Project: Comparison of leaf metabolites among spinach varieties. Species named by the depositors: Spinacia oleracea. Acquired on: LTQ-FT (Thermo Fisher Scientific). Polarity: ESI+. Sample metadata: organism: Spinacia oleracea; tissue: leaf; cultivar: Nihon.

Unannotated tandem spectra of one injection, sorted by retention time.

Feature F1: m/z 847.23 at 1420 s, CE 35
347.13 100
339.11 23
389.19 19
828.17 15
685.25 11
692.23 9
681.04 9
491.08 8
557.01 7
562.71 7
545.99 7
331.31 6
715.66 6
830.63 6
816.29 6
671.84 5
713.95 5
639.48 5
332.17 4
652.26 4
727.31 4
431.51 4

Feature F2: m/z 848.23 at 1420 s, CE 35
592.35 100
699.47 93
829.40 85
830.75 83
668.24 70
675.57 69
767.05 64
491.28 64
370.24 56
455.14 52
719.70 49
672.47 44
509.83 43
714.17 43
816.29 42
684.73 40
348.35 40
820.37 37
359.07 37
510.44 35
347.04 34
711.42 33

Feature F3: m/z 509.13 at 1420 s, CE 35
347.05 100
333.07 25

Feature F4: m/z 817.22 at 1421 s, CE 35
347.11 100
309.07 19
332.22 14
331.33 9
655.11 7
317.13 5
785.52 4
799.15 4
686.82 3
471.17 3
491.39 3
391.23 3
641.28 3
776.68 3
784.92 3
630.26 3
704.12 2
673.54 2

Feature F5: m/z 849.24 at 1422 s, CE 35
830.46 100
347.14 95
539.13 75
677.94 69
557.31 62
835.77 51
734.29 50
813.00 47
349.30 47
582.51 47
634.22 40
348.28 37
507.12 37
714.98 36
574.86 36
689.06 35
707.45 28
814.17 26
607.15 24
365.18 23
805.17 22
573.26 20

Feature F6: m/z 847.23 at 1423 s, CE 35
347.15 100
339.10 42
828.66 40
332.06 30
491.17 26
829.40 23
388.96 19
773.07 15
331.07 11
565.34 9
501.36 8
759.05 7
570.48 7
512.37 6
521.04 6
508.81 5
783.61 5
815.60 5
400.05 5
413.01 5
716.14 4
574.22 4

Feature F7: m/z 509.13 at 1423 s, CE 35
333.08 100
347.07 76

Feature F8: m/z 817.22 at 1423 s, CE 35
347.12 100
309.21 21
686.97 10
392.30 9
655.22 9
722.03 8
654.53 8
610.19 7
333.43 7
508.75 7
391.24 7
332.12 6
641.25 6
646.69 5
734.92 5
460.17 5
389.17 5
776.18 4
794.96 4
785.41 3
755.50 3
796.96 3

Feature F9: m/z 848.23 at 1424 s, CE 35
347.06 100
829.43 69
831.33 67
592.33 56
372.41 51
506.08 51
339.20 49
348.39 43
606.15 39
492.30 33
751.10 31
390.30 30
728.41 28
830.23 28
317.05 24
509.16 22
331.06 20
763.40 20
783.42 19
814.88 17
653.36 16
811.42 16

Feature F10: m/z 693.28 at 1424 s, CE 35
675.12 100
657.16 31
643.25 22
661.12 21
445.29 11
287.23 7
625.21 7
599.26 3
427.33 3
361.14 3
617.19 2
631.20 2

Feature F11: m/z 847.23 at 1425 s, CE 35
347.14 100
339.04 43
429.42 24
829.17 21
331.99 16
828.18 13
509.08 13
684.96 12
389.26 12
505.15 10
781.89 9
772.40 9
592.22 9
315.18 9
346.17 8
316.90 7
574.31 6
550.82 6
702.34 5
303.76 5
500.89 5
812.55 5

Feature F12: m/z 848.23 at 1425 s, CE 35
347.15 100
348.23 59
830.21 43
332.13 39
339.27 31
757.50 28
490.71 24
649.12 22
691.24 19
675.00 19
673.30 19
388.98 18
394.22 18
492.29 18
322.24 17
565.96 15
316.07 15
333.02 15
524.37 15
478.45 15
685.30 14
702.34 14

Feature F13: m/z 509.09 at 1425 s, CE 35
333.06 100
347.09 26

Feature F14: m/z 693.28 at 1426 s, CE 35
675.07 100
657.28 34
643.12 23
661.15 19
445.32 9
287.22 6
625.05 5
427.21 2
361.21 2

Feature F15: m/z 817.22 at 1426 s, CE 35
347.10 100
393.29 44
309.16 30
800.27 29
724.49 29
729.39 22
743.30 20
785.30 16
391.13 15
797.99 13
331.95 12
392.50 12
781.30 9
655.09 9
784.31 8
361.86 8
440.12 7
694.55 7
503.07 7
461.02 6
479.44 6
735.94 6

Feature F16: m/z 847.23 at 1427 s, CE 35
347.15 100
339.10 28
332.18 14
680.01 11
663.06 9
491.03 8
394.14 7
685.34 6
592.27 6
710.12 6
829.40 5
667.48 5
518.13 5
828.41 5
508.79 4
364.26 4
406.30 4
492.26 3
802.74 3
455.16 3
313.08 3
785.47 3

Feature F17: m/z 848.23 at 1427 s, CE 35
389.88 100
686.02 82
493.61 49
474.09 48
799.93 35
813.61 32
339.26 30
347.74 22
685.31 21
830.27 19
681.14 18
492.23 18
487.16 12
502.06 12
347.06 11
817.15 11
519.18 11
333.08 11
592.36 10
348.52 10
594.80 9
505.84 9

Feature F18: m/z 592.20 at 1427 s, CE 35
344.11 100
177.15 23
416.20 3

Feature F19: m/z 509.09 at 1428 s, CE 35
333.06 100
347.08 42

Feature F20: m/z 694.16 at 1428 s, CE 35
676.18 100
658.20 27
644.23 20
321.00 15
661.71 13
484.90 10
213.11 7
445.44 6
662.38 6
287.23 5
311.04 4
446.41 4
238.14 4
625.04 4
474.30 3
267.09 3
626.22 3
313.21 3
600.19 3
310.40 3
409.52 2
317.22 2

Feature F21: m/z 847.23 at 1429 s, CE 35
347.24 100
517.95 32
332.23 29
394.12 24
684.99 22
772.78 21
339.23 19
592.38 16
680.30 15
803.38 15
281.20 11
671.32 10
811.23 9
431.02 9
292.47 7
313.96 7
508.86 7
650.21 6
376.29 6
529.98 5
669.23 5
489.37 5

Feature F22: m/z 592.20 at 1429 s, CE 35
344.16 100
177.14 27
416.14 4

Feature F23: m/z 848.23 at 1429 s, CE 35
348.12 100
681.09 68
741.53 50
830.19 49
347.16 49
686.25 38
333.47 36
405.20 34
477.80 29
509.04 27
787.31 24
817.02 23
732.18 22
339.28 21
456.32 20
783.73 20
510.33 18
816.37 16
340.40 16
283.30 14
519.06 13
818.00 10

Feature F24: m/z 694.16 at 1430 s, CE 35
676.23 100
658.16 24
644.13 22
662.24 14
321.14 13
484.96 10
310.97 9
213.22 7
523.34 7
626.32 7
608.31 6
600.34 6
292.94 5
467.63 4
618.28 3
279.12 3
301.90 3
605.54 3
319.29 3
305.23 3
320.49 3
661.33 2

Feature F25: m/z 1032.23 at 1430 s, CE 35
1001.39 100
946.81 57
332.95 51
870.58 45
608.29 21
642.98 18

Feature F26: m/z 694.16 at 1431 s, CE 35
676.09 100
321.03 64
658.05 53
484.37 39
311.12 32
661.68 30
678.40 25
293.26 24
443.23 23
270.23 22
643.84 17
445.46 17
632.31 16
474.16 15
650.23 15
310.04 14
662.46 12
605.85 12
213.26 10
446.70 10
618.31 10
340.07 9

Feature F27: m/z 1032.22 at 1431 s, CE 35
855.30 100
812.45 60
824.40 39
844.94 27
693.08 26

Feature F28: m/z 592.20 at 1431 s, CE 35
344.10 100
177.21 26
416.17 3

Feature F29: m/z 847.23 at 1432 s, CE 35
394.17 100
680.14 99
339.10 96
347.36 80
274.45 68
829.02 48
685.31 47
580.53 41
489.10 35
518.10 28
654.33 26
815.22 23
830.60 23
291.29 20
805.41 19
492.31 18
684.18 13
490.11 9
542.58 5

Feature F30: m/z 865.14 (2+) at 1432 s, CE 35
689.19 100
845.09 72
833.08 69
597.42 61
605.60 46
470.18 43
724.13 40
425.25 39
837.44 30
821.69 30
568.44 27
651.92 20
441.26 17

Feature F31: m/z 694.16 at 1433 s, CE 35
676.23 100
320.97 34
662.18 30
644.16 27
279.22 15
415.00 14
658.15 12
613.46 12
485.15 9
484.21 8
466.85 8
258.25 7
425.09 6
213.08 6
578.06 6
288.22 6
557.20 5
665.92 5
443.13 5
455.55 5
517.62 5
362.28 4

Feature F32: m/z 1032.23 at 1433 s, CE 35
609.32 100
977.48 93
1014.30 92
882.33 75
518.72 62
783.68 51
679.43 47
870.56 42
1000.56 26

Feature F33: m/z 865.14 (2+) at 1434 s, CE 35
602.40 100
570.34 73
689.58 63
659.35 63
620.97 62
832.17 41
784.77 40
491.97 31
833.44 28
1243.66 26
527.05 21
767.36 19
920.93 13

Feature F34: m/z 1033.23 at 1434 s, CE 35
871.08 100
1014.45 75
806.14 43
784.26 11

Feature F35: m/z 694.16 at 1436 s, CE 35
676.20 100
675.52 61
658.04 45
293.14 34
466.83 31
662.29 24
644.35 21
484.73 20
320.98 15
310.74 14
428.55 11
213.28 11
643.57 10
227.31 9
362.30 8
465.71 8
445.44 8
311.35 8
404.81 7
427.09 7
661.29 7
613.44 6

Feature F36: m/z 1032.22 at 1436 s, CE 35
687.14 100
970.33 69
643.09 68
892.90 44
783.37 33

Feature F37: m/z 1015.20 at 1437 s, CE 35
927.09 100

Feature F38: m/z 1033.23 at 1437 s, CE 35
681.42 100
344.99 22

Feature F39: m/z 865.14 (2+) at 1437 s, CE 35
689.18 100
690.94 100
477.30 96
778.25 73
344.29 63
660.08 56
501.21 27
730.73 24
833.06 20

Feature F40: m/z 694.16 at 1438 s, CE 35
676.13 100
658.25 27
466.88 25
321.11 20
293.25 19
484.90 17
502.32 11
643.56 10
644.38 8
310.91 8
662.32 7
265.24 6
361.55 6
661.26 6
600.42 6
428.44 5
213.11 5
283.31 5
255.13 4
278.86 3
657.29 3
301.39 3

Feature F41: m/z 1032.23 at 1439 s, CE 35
397.33 100
291.53 77
856.63 74
853.83 41

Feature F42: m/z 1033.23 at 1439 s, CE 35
631.92 100
870.99 75
570.97 61
657.69 48
377.02 41
705.18 31
987.20 24
1000.03 24

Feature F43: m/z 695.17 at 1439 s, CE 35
677.22 100
663.27 32
659.25 19
538.18 18
675.44 17
658.62 15
321.31 12
514.88 10
645.24 10
627.12 10
440.11 8
519.28 8
665.11 8
446.32 7
294.29 6
523.62 6
371.35 6
501.87 6
485.64 5
279.28 5
287.24 5
573.42 5

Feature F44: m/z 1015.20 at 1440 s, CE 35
838.29 100

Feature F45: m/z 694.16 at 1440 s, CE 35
676.14 100
658.31 22
484.73 19
293.09 13
466.62 12
445.23 11
311.17 9
632.22 9
568.80 9
467.36 9
617.13 8
321.26 8
439.66 8
304.09 8
678.51 8
291.05 7
499.41 7
425.95 6
662.24 6
511.24 6
443.12 6
286.48 6

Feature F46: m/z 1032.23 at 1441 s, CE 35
855.28 100
899.43 17
856.23 13
612.66 11
693.30 10

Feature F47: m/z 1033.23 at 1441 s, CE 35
592.22 100
898.96 56
687.52 51
1015.46 48
532.29 33

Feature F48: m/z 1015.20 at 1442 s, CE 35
753.29 100
997.42 90
983.24 66
903.16 9

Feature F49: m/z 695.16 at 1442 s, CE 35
659.16 100
677.05 56
663.28 55
321.10 19
523.91 18
512.75 12
294.34 9
519.23 9
465.25 9
645.24 8
635.02 8
678.61 8
293.06 8
662.67 7
467.89 6
299.05 6
521.79 6
538.19 6
373.25 5
485.14 5
601.14 5
217.05 5

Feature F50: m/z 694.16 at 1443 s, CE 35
676.17 100
662.05 42
456.71 40
279.02 40
428.23 25
644.22 24
415.20 20
321.12 18
338.47 17
593.89 17
446.33 16
658.15 16
427.10 15
532.17 15
535.99 13
229.20 12
537.24 12
484.22 12
513.70 11
546.07 10
467.08 10
519.17 9

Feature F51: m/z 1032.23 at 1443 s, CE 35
1000.19 100
585.17 93
832.38 81
401.45 54
960.04 39

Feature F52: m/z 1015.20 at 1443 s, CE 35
882.46 100
939.43 17

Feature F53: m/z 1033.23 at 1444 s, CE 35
435.15 100
785.64 65
491.08 60
676.95 51
446.17 37

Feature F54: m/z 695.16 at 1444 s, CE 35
659.06 100
663.22 40
538.07 20
676.60 19
677.25 17
485.91 13
322.21 10
311.27 9
519.48 8
643.22 8
447.25 7
631.01 7
547.52 7
420.33 6
337.33 6
546.46 5
445.12 5
435.24 5
644.97 5
294.34 5
678.24 5
625.12 5

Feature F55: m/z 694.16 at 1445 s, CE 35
676.11 100
662.06 78
638.09 53
484.85 45
466.77 35
537.35 32
404.74 31
547.34 25
510.96 23
213.32 22
666.12 21
320.93 19
293.00 19
518.49 18
251.32 17
684.92 16
643.75 16
483.83 16
241.08 14
536.59 12
476.39 12
648.22 12

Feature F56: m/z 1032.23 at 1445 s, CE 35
518.24 100
926.77 64
925.55 62

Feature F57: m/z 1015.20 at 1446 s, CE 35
852.74 100
767.33 33

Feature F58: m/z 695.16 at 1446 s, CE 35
659.25 100
663.20 54
677.28 44
537.75 27
645.40 25
501.45 18
678.37 15
595.35 15
293.06 14
338.70 12
479.95 11
631.02 11
428.17 11
416.26 10
613.22 10
276.13 9
402.93 9
320.81 9
510.73 9
525.40 9
446.28 8
213.30 8

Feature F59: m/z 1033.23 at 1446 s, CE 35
473.93 100
855.77 97
687.56 64

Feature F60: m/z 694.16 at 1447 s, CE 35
662.32 100
676.25 60
321.06 47
446.11 27
658.24 21
484.19 20
279.01 19
643.22 18
438.97 17
661.05 16
484.93 16
536.46 15
675.20 14
644.09 14
293.01 12
466.88 12
409.61 12
626.25 11
467.51 11
666.14 11
513.21 11
428.16 10

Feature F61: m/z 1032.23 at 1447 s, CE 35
805.44 100
925.34 21

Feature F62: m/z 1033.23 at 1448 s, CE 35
908.17 100
853.36 69
870.94 66
791.46 46
975.90 25
947.42 24

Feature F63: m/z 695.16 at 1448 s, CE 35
659.32 100
657.36 98
663.18 64
524.85 64
677.39 64
676.48 61
686.90 45
538.28 41
212.90 38
614.00 35
403.22 33
631.52 31
644.57 30
645.23 28
446.36 24
519.19 20
310.52 17
322.22 17
390.89 17
357.24 17
465.58 16
320.66 16
